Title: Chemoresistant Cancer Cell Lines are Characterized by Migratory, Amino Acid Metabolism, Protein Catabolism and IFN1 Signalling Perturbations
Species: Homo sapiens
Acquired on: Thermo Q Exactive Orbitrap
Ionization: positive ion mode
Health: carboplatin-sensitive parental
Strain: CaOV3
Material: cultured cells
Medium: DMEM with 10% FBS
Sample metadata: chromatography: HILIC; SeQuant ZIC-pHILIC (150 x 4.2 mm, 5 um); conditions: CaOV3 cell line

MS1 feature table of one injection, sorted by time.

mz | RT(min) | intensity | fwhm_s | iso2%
162.0585 | 4.92 | 3.4e6 | 13 | -
212.0875 | 4.94 | 1.2e6 | 8 | -
128.1071 | 4.94 | 1.1e6 | 46 | -
146.0813 | 4.95 | 1.3e6 | 12 | -
141.1136 | 4.97 | 2.6e6 | 67 | -
234.0770 | 4.97 | 2.4e6 | 31 | -
95.0605 | 4.97 | 9.6e5 | 47 | -
224.1282 | 4.98 | 1.1e6 | 42 | -
774.5995 | 4.98 | 1.1e6 | 34 | -
194.1177 | 5.00 | 9.5e5 | 74 | -
780.5514 | 5.01 | 1.2e6 | 38 | -
156.1385 | 5.01 | 9.5e5 | 52 | -
951.0439 | 5.03 | 2.1e6 | 13 | -
190.1076 | 5.04 | 3.4e6 | 36 | -
112.0871 | 5.06 | 2.9e6 | 83 | -
144.9633 | 5.06 | 2.5e6 | 9 | -
146.9925 | 5.06 | 1.3e6 | 25 | -
146.9609 | 5.06 | 1.2e6 | 11 | -
210.8991 | 5.06 | 1.0e6 | 13 | -
114.0946 | 5.07 | 1.5e6 | 6 | -
813.6828 | 5.09 | 2.2e6 | 111 | -
855.9366 | 5.09 | 1.3e6 | 13 | -
951.1549 | 5.09 | 1.1e6 | 15 | -
950.8207 | 5.12 | 1.6e6 | 15 | -
161.0792 | 5.13 | 3.8e6 | 56 | -
950.9297 | 5.13 | 1.9e6 | 11 | -
136.0758 | 5.13 | 1.4e6 | 28 | -
273.0911 | 5.13 | 1.3e6 | 54 | -
950.7087 | 5.15 | 1.8e6 | 10 | -
144.0479 | 5.15 | 1.4e6 | 26 | -
138.0663 | 5.16 | 1.5e6 | 47 | -
772.6245 | 5.18 | 2.1e6 | 16 | -
130.0863 | 5.18 | 1.2e6 | 74 | -
388.3139 | 5.19 | 4.1e6 | 129 | -
145.0014 | 5.19 | 2.0e6 | 20 | -
144.9593 | 5.19 | 1.6e6 | 8 | -
391.0725 | 5.19 | 1.3e6 | 38 | -
720.5880 | 5.19 | 9.8e5 | 37 | -
274.2741 | 5.21 | 5.3e6 | 72 | -
91.0547 | 5.21 | 2.3e6 | 38 | -
564.2043 | 5.21 | 1.2e6 | 25 | -
351.9568 | 5.21 | 9.5e5 | 40 | -
127.0390 | 5.22 | 1.1e6 | 31 | -
144.9667 | 5.25 | 1.7e6 | 50 | -
278.6131 | 5.25 | 1.3e6 | 27 | -
243.0878 | 5.25 | 1.0e6 | 55 | -
337.1011 | 5.27 | 2.0e6 | 29 | -
355.1125 | 5.28 | 5.0e6 | 34 | -
687.2145 | 5.28 | 1.4e6 | 34 | -
353.0993 | 5.28 | 1.4e6 | 32 | -
212.0862 | 5.28 | 1.2e6 | 38 | -
142.0612 | 5.28 | 1.1e6 | 44 | -
114.0373 | 5.28 | 9.3e5 | 34 | -
380.1636 | 5.30 | 2.5e6 | 46 | -
706.2283 | 5.30 | 1.6e6 | 22 | -
523.3595 | 5.30 | 1.0e6 | 88 | -
192.8876 | 5.31 | 5.7e6 | 130 | -
727.2073 | 5.31 | 2.1e6 | 25 | -
144.9597 | 5.33 | 1.4e6 | 4 | -
144.9363 | 5.33 | 1.0e6 | 64 | -
176.0706 | 5.34 | 5.3e6 | 55 | -
144.9918 | 5.34 | 2.3e6 | 80 | -
739.4196 | 5.34 | 1.4e6 | 34 | -
331.2045 | 5.34 | 1.2e6 | 51 | -
705.2255 | 5.36 | 3.1e6 | 25 | -
642.6029 | 5.36 | 2.3e6 | 101 | -
147.9776 | 5.39 | 1.6e6 | 79 | -
145.9794 | 5.44 | 2.8e6 | 105 | -
151.0967 | 5.44 | 2.4e6 | 47 | -
146.9925 | 5.44 | 1.1e6 | 28 | -
87.3999 | 5.44 | 1.1e6 | 5 | -
357.0880 | 5.45 | 2.7e6 | 55 | -
105.0336 | 5.50 | 1.3e6 | 32 | -
236.9172 | 5.51 | 4.5e6 | 123 | -
144.9594 | 5.51 | 1.7e6 | 8 | -
85.0280 | 5.51 | 1.2e6 | 16 | -
87.3999 | 5.51 | 1.1e6 | 10 | -
211.1078 | 5.56 | 5.4e6 | 42 | -
144.9704 | 5.56 | 2.6e6 | 123 | -
327.8469 | 5.56 | 2.3e6 | 108 | -
228.0868 | 5.56 | 1.4e6 | 29 | -
404.3370 | 5.57 | 2.4e6 | 59 | -
144.9632 | 5.57 | 1.9e6 | 7 | -
145.0044 | 5.59 | 2.2e6 | 5 | -
643.6064 | 5.59 | 1.0e6 | 91 | -
174.0553 | 5.60 | 1.5e6 | 19 | -
196.8846 | 5.62 | 1.4e6 | 104 | -
100.0759 | 5.62 | 9.5e5 | 47 | -
255.0976 | 5.68 | 1.8e6 | 43 | -
283.8178 | 5.71 | 3.9e6 | 142 | -
281.8197 | 5.71 | 3.5e6 | 104 | -
85.0286 | 5.71 | 1.8e6 | 15 | -
168.1231 | 5.71 | 1.7e6 | 40 | -
181.1084 | 5.71 | 1.6e6 | 31 | -
144.9634 | 5.72 | 2.1e6 | 13 | -
144.9779 | 5.75 | 5.6e6 | 4 | -
91.0545 | 5.75 | 9.9e5 | 20 | -
123.0642 | 5.77 | 1.3e6 | 11 | -
298.0967 | 5.78 | 3.8e6 | 54 | -
232.1303 | 5.78 | 1.3e6 | 25 | -
